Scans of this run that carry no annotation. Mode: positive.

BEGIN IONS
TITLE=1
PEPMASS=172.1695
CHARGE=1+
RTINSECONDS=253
53.0023 1
57.0702 8
60.0444 17
62.9293 2
67.0539 1
74.0964 3
88.0103 1
107.9506 1
116.1068 19
121.9667 1
130.1586 16
134.0360 1
146.0403 1
172.1693 100
END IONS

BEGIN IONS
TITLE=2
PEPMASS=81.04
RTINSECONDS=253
53.9978 37
54.0343 100
END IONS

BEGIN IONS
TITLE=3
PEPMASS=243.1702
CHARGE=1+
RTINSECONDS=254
55.0543 5
57.0700 3
69.0700 3
70.0649 5
79.0545 3
81.0696 4
84.0810 100
85.0397 26
86.0960 11
91.0543 2
111.0309 13
113.0351 9
113.1069 11
114.1282 32
140.1434 22
141.1020 22
156.1389 5
160.1333 5
169.0977 12
184.1346 2
197.1054 3
225.1590 32
243.1681 28
END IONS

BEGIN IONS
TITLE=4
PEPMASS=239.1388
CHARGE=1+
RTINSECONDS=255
56.0498 3
67.0544 4
80.0493 8
82.0653 3
84.0810 22
91.0543 3
106.0646 4
108.0443 4
109.0764 3
110.0597 2
111.0553 5
117.0702 3
119.0732 5
123.0548 2
125.0706 3
132.0810 2
134.0964 100
137.0715 3
151.0871 3
151.1223 2
153.1027 3
165.1391 4
167.1173 3
193.1324 10
195.1490 2
197.1288 23
221.1301 6
239.1379 40
END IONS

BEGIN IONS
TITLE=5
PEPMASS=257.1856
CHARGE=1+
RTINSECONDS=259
70.0651 13
84.0446 6
98.0962 100
125.0467 3
130.0503 4
257.1838 28
END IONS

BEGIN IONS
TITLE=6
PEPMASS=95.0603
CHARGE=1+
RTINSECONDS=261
53.9978 100
54.0343 70
67.0544 2
95.0600 13
END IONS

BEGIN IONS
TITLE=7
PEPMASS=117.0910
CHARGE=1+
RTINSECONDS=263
59.0495 100
72.0445 30
74.0965 31
100.0755 22
END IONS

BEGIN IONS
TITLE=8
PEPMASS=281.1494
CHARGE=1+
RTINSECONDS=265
55.0547 2
56.0498 2
67.0544 3
70.0649 2
79.0538 6
80.0493 9
81.0336 2
82.0654 8
84.0811 25
91.0546 8
94.0649 6
105.0702 2
106.0650 2
120.0802 4
132.0810 4
133.0888 3
134.0963 100
148.1124 50
175.1228 10
176.1071 22
193.1350 2
197.1287 9
211.1441 7
221.1286 4
239.1377 30
253.1550 25
281.1486 13
END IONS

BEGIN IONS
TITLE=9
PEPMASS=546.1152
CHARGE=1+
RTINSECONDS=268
53.0389 3
65.0388 5
79.0545 4
80.0491 7
106.0650 11
107.0605 6
107.0731 6
108.0443 3
108.0804 7
122.0599 9
135.0557 88
136.0752 21
152.0160 30
153.0237 3
166.0205 6
204.0633 6
205.0713 3
234.0199 3
236.0356 56
252.0780 5
254.0933 5
268.1098 4
337.1020 6
370.0841 100
546.1188 31
END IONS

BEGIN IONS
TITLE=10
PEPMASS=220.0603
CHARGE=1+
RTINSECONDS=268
53.0389 6
62.9289 7
79.0178 7
80.0491 3
81.0338 12
89.0381 19
91.0545 26
103.0546 7
116.0499 14
117.0574 15
118.0654 45
119.0485 4
125.0228 6
130.0643 4
131.0490 6
133.0524 2
134.0596 4
146.0604 38
162.0551 4
173.0470 4
174.0553 35
174.0917 9
176.0698 5
187.8831 23
192.0650 59
196.8825 9
202.0876 4
220.0596 100
END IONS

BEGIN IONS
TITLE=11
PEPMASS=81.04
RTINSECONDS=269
53.0389 2
53.9978 31
54.0343 100
65.9354 2
END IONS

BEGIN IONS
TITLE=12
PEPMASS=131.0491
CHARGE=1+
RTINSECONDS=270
51.0232 3
53.0390 18
62.9294 9
95.0495 5
102.0460 3
103.0545 100
107.9504 11
121.9655 3
131.0490 31
END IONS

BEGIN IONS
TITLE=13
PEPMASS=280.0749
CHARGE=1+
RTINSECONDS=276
56.0498 22
84.0445 28
88.0393 10
93.0573 12
118.0520 7
130.0503 32
151.0326 100
END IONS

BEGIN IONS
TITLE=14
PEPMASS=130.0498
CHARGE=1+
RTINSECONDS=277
56.0498 10
84.0445 100
103.1102 2
114.0912 3
130.0503 11
END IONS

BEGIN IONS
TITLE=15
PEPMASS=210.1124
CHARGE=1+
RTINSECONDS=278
53.0391 6
55.0543 4
59.0496 26
68.0492 3
69.0700 3
70.0650 3
73.0644 2
81.0338 6
86.0597 3
92.0254 3
94.0650 5
96.0445 52
98.0593 3
117.0908 7
122.0601 5
125.0229 3
128.0700 4
134.0596 3
135.0443 29
136.0751 6
146.0956 3
149.0835 3
150.0550 4
150.0916 2
164.0696 3
164.1075 15
192.1029 22
210.1120 100
END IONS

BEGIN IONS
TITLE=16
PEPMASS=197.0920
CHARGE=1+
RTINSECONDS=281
53.0391 17
55.0543 7
66.0340 5
70.0651 60
72.0807 20
80.0491 7
95.0496 5
95.0601 6
98.0601 10
100.0755 3
105.0336 100
108.0678 13
109.0766 33
111.0554 6
121.0762 18
122.0831 20
123.0909 21
124.1117 8
125.0711 16
133.0756 10
137.1066 6
151.0748 10
151.0868 63
154.0741 7
169.1332 6
179.1181 6
180.0654 9
197.0924 57
END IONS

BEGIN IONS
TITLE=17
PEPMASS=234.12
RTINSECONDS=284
58.0656 5
62.9294 34
80.0491 59
86.0596 5
106.0652 4
118.0653 3
134.0594 16
149.0713 3
163.0870 3
169.8716 4
187.8828 87
193.0965 100
210.8995 37
END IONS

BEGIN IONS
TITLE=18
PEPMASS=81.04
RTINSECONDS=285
53.0389 2
53.9978 34
54.0343 100
59.9685 2
END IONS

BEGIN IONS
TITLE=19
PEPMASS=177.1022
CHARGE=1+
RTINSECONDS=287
70.0650 4
80.0493 96
98.0603 23
146.0604 3
177.1026 100
END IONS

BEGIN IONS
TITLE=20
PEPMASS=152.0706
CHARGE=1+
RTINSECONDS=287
53.9902 2
57.0729 1
59.0494 8
65.0387 4
67.0544 2
79.0538 4
80.0491 5
90.0702 2
92.0497 2
93.0573 2
96.0443 2
106.0652 19
107.0489 2
107.0730 9
108.0805 14
109.0526 4
110.0601 15
111.0631 2
124.0752 15
132.1156 2
132.9869 2
134.0596 3
134.0964 2
152.0712 100
END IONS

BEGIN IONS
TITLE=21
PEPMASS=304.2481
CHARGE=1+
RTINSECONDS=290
53.0024 5
55.0545 12
69.0701 71
85.0279 6
111.1165 100
199.1687 12
END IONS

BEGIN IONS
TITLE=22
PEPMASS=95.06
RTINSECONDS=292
53.9979 100
54.0344 70
95.0603 21
END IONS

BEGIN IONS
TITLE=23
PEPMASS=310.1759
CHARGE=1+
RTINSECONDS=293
56.0499 4
65.0387 3
83.0602 5
84.0445 65
85.0287 22
91.0544 43
101.0714 3
121.1014 2
129.0656 11
130.0502 100
136.0757 11
147.0767 9
247.1073 5
248.0907 7
265.1166 12
END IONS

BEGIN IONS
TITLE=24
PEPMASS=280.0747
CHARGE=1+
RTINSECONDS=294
56.0499 23
84.0445 28
88.0393 10
93.0572 13
118.0531 7
119.0609 3
130.0502 33
151.0323 100
239.1379 2
END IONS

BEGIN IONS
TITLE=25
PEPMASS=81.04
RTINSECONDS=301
53.9977 31
54.0343 100
END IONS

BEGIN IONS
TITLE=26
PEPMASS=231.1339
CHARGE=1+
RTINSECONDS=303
56.0498 3
69.0335 3
70.0650 3
72.0811 3
84.0445 5
84.0811 100
110.0599 30
126.0917 63
130.0503 3
139.0860 3
162.0552 3
186.1320 3
189.1253 4
190.0165 5
190.0513 3
213.1252 4
231.1337 4
END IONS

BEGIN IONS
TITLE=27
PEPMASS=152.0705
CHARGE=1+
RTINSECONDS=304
53.0023 2
57.0701 8
59.0494 7
65.0387 2
67.0545 2
79.0545 1
80.0492 8
92.0498 2
96.0445 75
106.0653 16
107.0728 11
108.0805 10
109.0527 7
110.0600 10
124.0767 13
134.0596 3
137.0473 6
152.0713 100
END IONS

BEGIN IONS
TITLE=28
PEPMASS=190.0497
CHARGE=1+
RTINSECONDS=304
55.0543 2
72.0811 5
80.0492 2
81.0337 12
89.0389 17
98.0602 5
110.0598 77
116.0498 23
116.0712 3
162.0550 100
172.1330 2
190.0509 44
END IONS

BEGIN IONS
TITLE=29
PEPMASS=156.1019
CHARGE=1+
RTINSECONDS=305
55.0543 9
56.0498 5
70.0650 9
82.0653 9
84.0810 4
86.0961 7
98.0602 19
100.0755 15
110.0598 19
110.0960 15
113.1070 7
114.0554 10
114.8918 5
128.1072 4
138.0541 9
138.0912 60
156.1016 100
END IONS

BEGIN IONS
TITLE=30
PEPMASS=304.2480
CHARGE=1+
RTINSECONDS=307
53.0025 8
55.0544 14
69.0701 76
83.0851 3
85.0289 6
111.1164 100
199.1686 14
END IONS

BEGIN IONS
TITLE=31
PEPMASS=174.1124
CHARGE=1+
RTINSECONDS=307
55.0547 4
56.0498 8
57.0701 2
71.0492 5
86.0597 7
86.0963 8
98.0602 4
99.0438 9
100.0394 3
100.0755 100
109.9481 4
128.1068 9
130.0657 3
146.0604 5
156.1019 16
174.1120 6
END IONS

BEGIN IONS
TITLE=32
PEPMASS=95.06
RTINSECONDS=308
53.9979 100
54.0344 66
68.0491 3
95.0601 28
END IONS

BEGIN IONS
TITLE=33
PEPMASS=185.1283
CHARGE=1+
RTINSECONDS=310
69.0336 8
70.0650 16
98.0602 57
100.0755 5
125.1077 18
126.0916 100
143.1186 8
185.1289 22
END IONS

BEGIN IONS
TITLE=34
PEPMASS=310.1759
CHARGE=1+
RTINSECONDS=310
56.0499 5
65.0387 2
83.0602 7
84.0445 66
85.0280 4
91.0544 41
101.0714 3
129.0656 12
130.0502 100
136.0755 12
147.0768 10
247.1071 5
248.0910 6
265.1168 11
END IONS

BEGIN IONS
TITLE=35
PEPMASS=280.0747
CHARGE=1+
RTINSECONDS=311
56.0499 18
84.0444 25
88.0393 8
92.0497 3
93.0573 15
118.0532 7
130.0501 27
149.0230 3
150.0271 4
151.0323 100
END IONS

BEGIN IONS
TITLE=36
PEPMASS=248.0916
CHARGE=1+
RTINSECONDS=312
56.0498 11
61.0109 2
65.0387 4
67.0545 3
69.0700 4
81.0337 2
84.0445 100
91.0544 67
102.0548 8
130.0502 85
131.0691 2
153.1280 3
164.0378 3
202.0851 2
231.1404 8
248.0910 4
END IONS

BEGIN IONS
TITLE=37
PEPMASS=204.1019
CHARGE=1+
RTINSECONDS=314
53.0389 10
69.0335 5
86.0597 4
91.0544 3
103.0546 89
116.0522 2
117.0571 5
118.0654 4
120.0478 3
121.0761 3
131.0491 100
134.0596 4
140.9402 2
149.0714 2
160.0758 11
178.0881 4
188.0714 12
END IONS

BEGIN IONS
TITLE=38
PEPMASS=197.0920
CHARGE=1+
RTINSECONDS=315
53.0390 20
65.0387 4
66.0340 5
70.0650 43
72.0805 5
80.0498 8
95.0496 5
95.0610 4
98.0602 8
105.0335 100
107.0604 5
108.0688 12
109.0766 34
111.0554 4
121.0761 12
122.0314 17
122.0841 23
123.0911 11
124.1117 4
125.0706 11
133.0757 15
137.0701 4
151.0748 8
151.0864 62
169.1332 4
179.0817 4
180.0654 15
197.0912 61
END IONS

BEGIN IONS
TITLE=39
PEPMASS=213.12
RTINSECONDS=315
57.0449 5
83.0603 5
84.0556 25
123.0912 3
135.0916 2
155.0564 2
169.0730 4
170.0801 100
185.1030 100
195.1128 2
213.1221 8
END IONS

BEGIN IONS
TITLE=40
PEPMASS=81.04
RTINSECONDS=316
53.0389 4
53.9978 29
54.0343 100
END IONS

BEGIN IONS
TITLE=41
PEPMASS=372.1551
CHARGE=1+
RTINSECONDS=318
58.0651 4
79.0418 3
80.0492 35
86.0596 3
96.0444 11
98.0601 3
103.0389 12
134.0596 13
163.0872 2
193.0966 100
END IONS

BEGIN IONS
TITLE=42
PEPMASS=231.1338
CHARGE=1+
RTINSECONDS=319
56.0498 2
70.0649 5
84.0444 2
84.0810 100
98.0970 3
110.0598 16
126.0915 51
129.1030 2
130.0502 8
147.0769 2
158.0965 2
162.0532 3
164.1414 2
167.0804 3
189.1227 5
190.0164 3
END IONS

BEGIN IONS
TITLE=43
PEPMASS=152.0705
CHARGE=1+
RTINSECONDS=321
53.0023 1
57.0700 9
57.0885 1
59.0494 7
65.0387 2
67.0544 2
68.0497 2
79.0538 2
80.0498 3
86.0597 7
93.0573 2
96.0444 58
106.0652 18
107.0478 2
107.0730 7
108.0443 2
108.0806 13
109.0526 6
110.0598 15
124.0762 14
134.0596 3
137.0472 3
152.0712 100
END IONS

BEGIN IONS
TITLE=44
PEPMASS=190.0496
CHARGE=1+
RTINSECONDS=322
72.0810 5
81.0338 10
81.0696 3
89.0389 17
98.0601 5
110.0598 100
116.0499 27
134.0596 3
149.0230 3
162.0550 96
190.0512 46
END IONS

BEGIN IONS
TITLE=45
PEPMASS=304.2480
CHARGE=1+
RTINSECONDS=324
53.0027 7
55.0544 13
69.0701 80
85.0287 15
111.1164 100
199.1689 14
END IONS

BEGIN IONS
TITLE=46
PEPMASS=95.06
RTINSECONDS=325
53.9978 100
54.0343 73
68.0496 4
87.8797 2
95.0601 34
END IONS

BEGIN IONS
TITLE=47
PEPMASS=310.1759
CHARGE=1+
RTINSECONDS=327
56.0500 3
65.0387 2
83.0601 6
84.0446 66
91.0544 40
129.0654 15
130.0502 100
136.0755 12
147.0768 10
247.1068 4
248.0908 9
265.1159 11
END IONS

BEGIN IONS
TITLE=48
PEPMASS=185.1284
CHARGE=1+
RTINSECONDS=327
69.0335 6
70.0650 13
98.0602 57
100.0756 7
125.1078 18
126.0916 100
143.1187 10
170.0801 4
185.1289 26
END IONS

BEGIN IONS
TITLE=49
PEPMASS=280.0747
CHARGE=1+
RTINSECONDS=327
56.0499 20
84.0445 26
88.0394 9
92.0497 2
93.0574 12
118.0531 7
130.0502 28
149.0230 5
150.0271 5
151.0324 100
END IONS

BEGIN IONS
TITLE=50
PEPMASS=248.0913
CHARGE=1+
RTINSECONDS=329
55.0183 2
56.0498 9
65.0387 4
79.0545 2
81.0337 3
84.0444 100
91.0543 74
102.0548 13
113.9272 2
128.1649 2
130.0500 79
131.0676 2
184.1180 3
218.9861 2
223.2173 2
230.0807 3
248.0908 4
END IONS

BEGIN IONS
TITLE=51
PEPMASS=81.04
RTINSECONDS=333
53.0386 5
53.9978 39
54.0343 100
61.9361 2
END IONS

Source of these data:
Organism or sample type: Homo sapiens
Instrument: Q Exactive
Preparation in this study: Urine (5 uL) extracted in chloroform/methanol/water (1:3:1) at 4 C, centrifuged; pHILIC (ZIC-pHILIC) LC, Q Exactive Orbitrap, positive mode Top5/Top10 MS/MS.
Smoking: ExSmoker
Material: urine
Clinical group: resistant hypertension patients
Method: pHILIC, Q Exactive, positive mode MS/MS
Extract: chloroform/methanol/water (1:3:1)
Data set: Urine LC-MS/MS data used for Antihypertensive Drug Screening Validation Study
